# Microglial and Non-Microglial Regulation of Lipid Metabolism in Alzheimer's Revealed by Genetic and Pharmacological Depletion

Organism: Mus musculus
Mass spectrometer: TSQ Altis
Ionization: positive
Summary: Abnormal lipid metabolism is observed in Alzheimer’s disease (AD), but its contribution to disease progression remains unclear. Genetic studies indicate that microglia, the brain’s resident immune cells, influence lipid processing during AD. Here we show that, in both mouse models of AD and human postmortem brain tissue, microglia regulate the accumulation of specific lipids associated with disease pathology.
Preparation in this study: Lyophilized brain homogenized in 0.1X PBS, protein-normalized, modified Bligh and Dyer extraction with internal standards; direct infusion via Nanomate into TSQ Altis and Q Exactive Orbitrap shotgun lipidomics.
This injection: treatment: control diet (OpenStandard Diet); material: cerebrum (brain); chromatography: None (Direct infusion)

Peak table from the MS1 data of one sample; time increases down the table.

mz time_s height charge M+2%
616.7 341 2.0e5 - -
644.1 341 2.0e5 - -
946.2 341 2.6e5 - -
963.2 341 2.4e5 - -
892.8 341 2.2e5 - -
665.6 341 2.2e5 - -
628.2 341 2.1e5 - -
642.9 341 2.1e5 - -
636.1 341 2.0e5 - -
947.3 343 2.7e5 - -
940.8 343 2.7e5 - -
909.2 343 2.6e5 - -
885.9 343 2.3e5 - -
958.9 343 2.1e5 - -
891.2 343 2.0e5 - -
992.1 344 2.5e5 1 -
982.9 344 2.4e5 - -
974.2 344 2.0e5 - -
607.6 344 1.7e5 - -
678.2 345 2.7e5 - -
633.3 345 2.7e5 - -
868.0 345 2.2e5 - -
666.1 345 1.9e5 - -
608.6 345 1.8e5 - -
883.1 345 2.3e5 - -
654.8 345 2.3e5 - -
643.3 345 2.2e5 - -
927.6 346 2.6e5 - -
966.4 346 2.2e5 - -
962.7 347 2.5e5 - -
932.0 347 2.4e5 - -
958.6 347 2.4e5 - -
640.6 347 2.2e5 - -
612.0 347 2.1e5 - -
672.1 348 2.6e5 - -
664.7 348 2.5e5 - -
997.0 348 2.5e5 - -
612.6 348 2.4e5 - -
620.3 348 2.2e5 - -
714.1 348 1.8e5 - -
